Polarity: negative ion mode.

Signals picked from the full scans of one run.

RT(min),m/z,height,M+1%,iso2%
8.57,158.975,1.5e4,-,-
8.57,825.550,1.4e4,-,-
8.57,758.536,1.2e4,-,-
8.57,851.583,1.1e4,-,-
8.60,879.552,2.1e5,22,-
8.60,878.623,1.8e5,55,-
8.60,878.725,1.5e5,25,-
8.60,878.760,5.9e4,44,-
8.60,844.522,5.8e4,-,-
8.60,339.328,4.9e4,-,-
8.60,836.527,4.8e4,59,-
8.60,881.621,2.9e4,-,-
8.60,879.797,2.8e4,-,-
8.60,1091.045,2.7e4,110,-
8.60,879.272,2.1e4,-,-
8.60,832.574,1.7e4,-,-
8.60,537.195,1.6e4,-,-
8.60,579.206,1.4e4,-,-
8.60,957.466,1.4e4,97,-
8.63,929.524,2.0e5,54,-
8.63,842.736,1.7e5,128,-
8.63,1070.040,1.1e5,108,-
8.63,952.505,4.0e4,101,-
8.63,365.343,2.2e4,-,-
8.63,829.549,1.2e4,-,-
8.65,828.732,2.2e5,125,-
8.65,814.728,1.3e5,123,-
8.65,937.490,4.9e4,-,-
8.65,856.565,1.9e4,-,-
8.68,905.523,2.1e5,-,-
8.68,767.486,6.0e4,-,-
8.68,1225.105,4.3e4,27,-
8.68,963.508,3.9e4,48,-
8.68,925.983,3.4e4,-,-
8.68,939.094,1.2e4,-,-
8.71,1019.024,1.4e5,109,-
8.71,918.834,1.4e5,23,11
8.71,745.506,8.6e4,45,-
8.71,830.502,5.1e4,64,-
8.71,920.592,1.8e4,56,-
8.71,910.658,1.5e4,-,-
8.74,917.746,1.9e5,120,-
8.74,918.343,1.3e5,243,-
8.74,1119.059,9.5e4,115,-
8.74,917.785,8.4e4,143,-
8.74,918.910,8.3e4,71,-
8.74,919.336,7.3e4,29,13
8.74,919.152,7.3e4,69,-
8.74,918.874,6.7e4,86,-
8.74,919.550,6.6e4,22,16
8.74,919.186,6.4e4,66,-
8.74,919.262,6.4e4,101,-
8.74,918.415,5.2e4,176,-
8.74,917.892,5.1e4,122,-
8.74,919.445,5.1e4,64,-
8.74,919.766,3.6e4,95,-
8.74,920.268,2.7e4,62,-
8.74,921.486,1.4e4,-,-
8.74,895.488,1.4e4,102,-
8.74,921.015,1.4e4,75,-
8.74,739.472,1.4e4,-,-
8.74,917.079,1.2e4,-,-
8.77,762.578,1.6e5,29,-
8.77,734.916,1.0e5,80,-
8.77,437.269,4.0e4,23,-
8.77,731.700,3.0e4,107,-
8.77,762.741,2.4e4,46,-
8.77,1098.612,1.9e4,-,-
8.77,762.805,1.3e4,83,-
8.77,763.380,1.2e4,101,-
8.77,763.441,1.2e4,-,-
8.77,763.474,1.1e4,82,-
8.77,1179.743,1.1e4,-,-
8.77,763.250,1.1e4,104,-
8.79,452.142,1.2e4,-,-
8.82,778.596,1.4e5,38,-
8.82,778.693,1.4e5,14,-
8.82,1078.482,3.5e4,84,-
8.82,778.729,3.4e4,56,-
8.82,779.666,2.9e4,-,-
8.82,655.223,2.6e4,-,-
8.82,762.678,2.1e4,-,-
8.82,779.436,1.6e4,93,-
8.82,779.276,1.6e4,-,-
8.82,779.307,1.5e4,-,-
8.82,779.796,1.4e4,-,-
8.82,779.146,1.4e4,-,-
8.82,779.243,1.4e4,-,-
8.82,1055.048,1.2e4,94,-
8.82,779.831,1.2e4,-,-
8.82,779.895,1.2e4,-,-
8.82,779.113,1.0e4,-,-
8.82,779.860,1.0e4,-,-
8.85,771.522,1.5e5,47,14
8.85,717.696,1.2e5,105,-
8.85,1077.139,1.2e5,122,-
8.85,1077.252,1.2e5,163,-
8.85,869.532,1.1e5,60,21
8.85,931.499,1.0e5,94,-
8.85,1077.185,7.2e4,97,-
8.85,1078.435,6.4e4,29,-
8.85,845.537,4.8e4,63,26
8.85,848.514,3.0e4,-,-
8.85,1079.170,3.0e4,-,-
8.85,1077.296,2.9e4,147,-
8.85,1078.937,2.8e4,65,-
8.85,740.528,2.2e4,-,-
8.85,1077.335,2.0e4,160,-
8.85,1077.415,1.9e4,130,-
8.85,1077.374,1.9e4,174,-
8.85,563.175,1.5e4,-,-
8.85,1079.671,1.5e4,-,-
8.85,1077.446,1.5e4,175,-
8.85,765.488,1.4e4,-,-
8.85,933.508,1.4e4,-,-
8.88,906.534,2.2e5,-,-
8.88,788.548,1.2e5,47,19
8.88,291.092,1.2e5,19,-
8.88,1078.105,9.6e4,-,-
8.88,693.474,6.8e4,-,-
8.88,927.543,5.8e4,52,-
8.88,747.503,4.4e4,44,-
8.88,1078.223,3.9e4,-,-
8.88,732.486,3.0e4,-,-
8.88,290.136,3.0e4,-,-
8.88,290.158,2.5e4,-,-
8.88,353.344,2.4e4,-,-
8.88,372.092,1.7e4,-,-
8.88,889.491,1.7e4,-,-
8.88,290.177,1.5e4,-,-
8.88,1090.052,1.2e4,97,-
8.88,290.198,1.1e4,-,-
8.90,314.089,7.5e4,17,-
8.90,290.118,4.1e4,-,-
8.90,930.491,3.0e4,94,-
8.90,836.538,2.7e4,55,-
8.90,915.504,2.3e4,58,-
8.90,760.512,2.1e4,-,-
8.90,920.990,1.9e4,-,-
8.90,1230.106,1.6e4,-,-
8.90,959.996,1.4e4,-,-
8.90,1088.540,1.4e4,83,-
8.93,781.657,2.2e5,13,-
8.93,881.646,1.6e5,51,-
8.93,881.745,1.5e5,-,-
8.93,781.598,1.0e5,57,-
8.93,719.486,9.6e4,44,-
8.93,758.502,9.0e4,-,-
8.93,816.523,8.3e4,55,-
8.93,690.511,5.2e4,-,-
8.93,781.692,5.1e4,45,-
8.93,272.106,3.9e4,-,-
8.93,781.726,2.8e4,65,-
8.93,272.124,2.7e4,-,-
8.93,864.548,2.5e4,85,-
8.93,782.402,2.2e4,85,-
8.93,883.441,2.1e4,-,-
8.93,272.145,2.1e4,-,-
8.93,782.303,2.1e4,152,-
8.93,782.241,2.1e4,-,-
8.93,782.274,2.1e4,-,-
8.93,782.761,2.0e4,-,-
8.93,158.975,2.0e4,-,-
8.93,781.857,1.8e4,-,-
8.93,782.207,1.8e4,-,-
8.93,804.749,1.7e4,-,-
8.93,883.372,1.6e4,-,-
8.93,883.893,1.4e4,-,-
8.93,212.056,1.4e4,-,-
8.93,272.164,1.3e4,-,-
8.93,100.933,1.3e4,-,-
8.93,805.469,1.2e4,-,-
8.93,804.782,1.2e4,-,-
8.93,138.056,1.1e4,-,-
8.93,272.184,1.1e4,-,-
8.96,981.450,2.7e4,76,-
8.96,782.340,2.2e4,-,-
8.96,894.624,1.6e4,-,-
8.96,791.504,1.6e4,-,-
8.96,312.895,1.5e4,-,-
8.99,908.542,1.8e5,33,9
8.99,857.814,1.4e5,29,-
8.99,878.608,1.1e5,52,38
8.99,957.449,1.1e5,61,-
8.99,924.492,9.3e4,102,-
8.99,858.865,7.5e4,37,-
8.99,858.284,5.5e4,89,-
8.99,840.552,5.5e4,51,46
8.99,858.925,5.4e4,58,-
8.99,858.318,5.1e4,228,-
8.99,858.104,5.1e4,54,-
8.99,858.970,4.7e4,-,-
8.99,776.549,3.9e4,46,-
8.99,859.001,3.9e4,-,-
8.99,859.039,3.6e4,51,-
8.99,858.146,3.6e4,67,52
8.99,753.486,3.1e4,-,-
8.99,858.045,3.0e4,187,-
8.99,882.684,2.9e4,-,-
8.99,859.317,2.7e4,219,-
